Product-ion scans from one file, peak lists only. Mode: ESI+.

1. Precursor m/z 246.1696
70.0166;48 70.0269;32 70.0375;39 194.1176;999
195.0615;133 195.0862;719 195.1021;139 196.0924;117
196.1695;95 225.8856;53 246.1695;30

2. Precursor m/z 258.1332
74.9887;30 114.0666;197 117.8995;32 194.1177;492
195.0650;453 195.0868;999 195.1370;36 196.0955;45
196.1332;80 196.1702;35

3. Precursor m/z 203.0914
70.0485;106 70.0625;68 70.9044;68 84.9594;35
157.0764;69 194.0794;90 194.1175;826 194.1541;157
195.0628;999 195.0860;860 195.1030;338 195.1383;227

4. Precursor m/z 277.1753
157.0861;54 168.9554;49 171.0645;68 175.0965;52
186.1116;91 194.1183;184 195.0651;999 214.1077;344
232.1176;75 262.7815;49

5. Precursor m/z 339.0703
109.1116;47 163.0390;999 194.1179;220 195.0634;199
195.1031;100 195.1375;40 196.1689;43

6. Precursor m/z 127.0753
70.6059;344 81.0700;999 90.1278;82

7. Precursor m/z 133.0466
69.9899;166 70.0649;33 91.0582;152 92.0590;999
92.8998;32 110.0708;114 119.0904;30

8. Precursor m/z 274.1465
77.9291;241 85.0402;280 195.0706;475 226.8934;999
238.7364;254 252.8734;599

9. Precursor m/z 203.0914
69.0700;42 70.0625;112 139.0751;37 144.0255;41
157.0764;31 186.0850;35 194.1176;447 194.1539;58
195.0619;999 195.1026;252 195.1373;154 196.0923;52
196.1700;96

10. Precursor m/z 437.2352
55.0059;54 56.0567;54 61.0249;60 70.0672;378
75.0985;65 89.0342;59 123.8569;57 174.7854;55
194.1202;70 195.1034;189 195.1379;184 196.0901;64
277.2298;50 310.8964;59 312.9500;75 437.2356;999

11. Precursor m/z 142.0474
54.9807;83 56.9426;141 60.0449;83 69.9751;450
70.0414;212 70.0469;105 70.0583;93 72.9375;238
80.8854;83 87.1051;83 90.9475;80 100.1238;82
100.8943;86 113.9638;999 117.1347;85 118.8376;91
124.9368;90 131.9746;225

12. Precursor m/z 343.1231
69.0093;68 69.9123;28 70.0203;30 70.0444;36
70.0560;33 159.0502;11 194.1175;37 195.0703;18
195.1063;59 201.0611;95 219.0718;294 325.1133;222
343.1234;999

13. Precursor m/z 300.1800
56.0632;62 57.8974;66 68.9950;999 69.0876;874
69.9053;433 93.8630;63 94.9702;69 120.9887;67
134.9597;64 169.9789;61 177.0898;113 194.1166;76
195.0386;62 195.1064;71 196.0904;97 218.8366;59
237.1116;74 260.0801;62 295.9170;68 300.1810;143

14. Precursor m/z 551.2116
70.0166;207 111.8985;35 123.0529;61 162.8991;34
195.0701;64 287.0998;999 492.5534;36 535.6567;32

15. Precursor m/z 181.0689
105.0335;362 106.0369;999

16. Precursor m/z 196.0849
110.0716;74 111.0746;86 138.0662;397 139.0700;999

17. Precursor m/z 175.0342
84.9599;184 92.8755;221 98.9838;396 107.1357;179
130.9795;174 149.0230;999

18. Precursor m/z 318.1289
70.0047;577 85.9585;89 194.1167;999 194.9963;100
195.1030;229 195.1378;198 195.9331;106 196.0071;97
196.1688;290

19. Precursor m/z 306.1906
72.9878;172 195.1037;243 245.0545;153 263.8316;163
288.1958;999

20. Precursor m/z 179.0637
56.9850;931 75.0307;936 85.0826;821 96.0437;999

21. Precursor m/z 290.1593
68.9439;150 69.8834;999 70.0727;136 77.9456;127
81.0702;178 115.9841;124 121.9406;127 126.0221;185
141.0038;129 147.1179;125 155.0304;132 162.9586;126
163.0893;139 194.1203;124 195.1035;791 195.1393;132
196.0909;160 213.0605;128 226.9716;147 272.9766;196

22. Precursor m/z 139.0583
55.2997;26 70.7934;109 95.0684;97 99.3240;29
121.0285;53 139.0584;999

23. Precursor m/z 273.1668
70.1100;15 70.3010;14 231.0303;5 273.1667;999

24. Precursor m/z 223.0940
65.9706;116 69.9060;861 84.0009;108 94.0460;102
155.9741;182 156.9823;255 177.9561;170 195.1376;160
200.9722;999 201.0417;242 206.1175;155 219.0533;138

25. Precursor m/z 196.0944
69.0445;156 101.8681;108 110.0713;157 111.0745;138
139.0701;389 196.0935;999

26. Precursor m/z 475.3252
56.9927;564 64.0347;565 194.1165;999 195.1381;751
304.7581;577

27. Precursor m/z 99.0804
53.7313;274 57.9351;532 58.0655;507 59.1756;340
70.2878;999

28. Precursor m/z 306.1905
59.0539;189 64.0070;189 69.9810;999 123.9001;161
123.9102;198 144.0804;245 172.0748;208 194.1175;249
195.1032;335 228.8680;180 272.8948;160 288.1970;344

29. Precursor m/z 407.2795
54.0307;437 60.0425;467 68.9008;572 194.1176;850
195.1034;999 313.3623;461

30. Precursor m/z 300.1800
50.0010;57 51.9414;53 68.9364;999 68.9857;53
70.0493;298 81.0698;78 111.0968;54 126.1161;53
142.0272;55 169.7982;52 173.8694;54 193.1382;68
194.1175;520 195.1042;408 195.1370;198 196.0908;55
220.0228;55 263.2320;55 265.8840;54 300.1803;423

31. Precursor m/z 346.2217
69.0059;228 70.0438;143 70.0492;77 70.0548;284
70.0643;136 70.0722;251 70.9085;65 194.1172;341
195.0707;220 195.1042;603 195.1378;87 196.0904;51
217.0385;954 265.1430;122 265.1776;129 283.1540;999
283.1901;57 329.0711;73 346.2231;181

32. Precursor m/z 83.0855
55.0546;999 71.0292;118

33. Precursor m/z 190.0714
63.9425;35 79.9487;248 80.9450;892 91.0537;41
97.9594;45 98.9559;238 115.9700;328 116.9662;999
117.9288;147 119.9441;38 139.9817;58 151.0239;36
169.0343;125 173.9184;45

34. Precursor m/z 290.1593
66.0881;321 68.8935;358 77.0396;302 90.0264;331
194.1174;999 195.1032;980 226.9359;307 232.0168;295
237.0931;298 285.9626;316

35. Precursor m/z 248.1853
55.6486;710 64.7339;733 71.6814;999 85.1625;742
86.0963;958 102.6559;746 195.1021;813

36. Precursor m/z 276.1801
101.9202;239 180.8882;302 194.1173;999 195.1028;589
195.1381;299 208.8835;455 226.8935;401 252.8718;457

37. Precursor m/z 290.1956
125.9218;528 151.0755;726 194.1202;626 195.1031;999
272.2025;706

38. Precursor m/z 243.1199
68.0818;149 69.9184;999 135.0447;163 167.0700;795
195.1041;245 195.1375;152 209.0803;253

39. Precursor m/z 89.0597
55.9347;33 68.9523;38 71.0687;58 72.0445;61
72.0809;34 72.9373;234 74.9978;73 77.9987;154
86.0066;53 87.0042;999 89.0597;179

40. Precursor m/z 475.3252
50.9357;64 69.8778;64 70.9554;215 91.0959;66
102.9474;61 104.9907;59 180.7871;61 194.0803;70
194.1173;82 195.0672;233 195.1029;999 195.1389;302
263.0518;61 284.2384;59 339.1490;59 348.0010;60
426.3867;75 443.2116;68
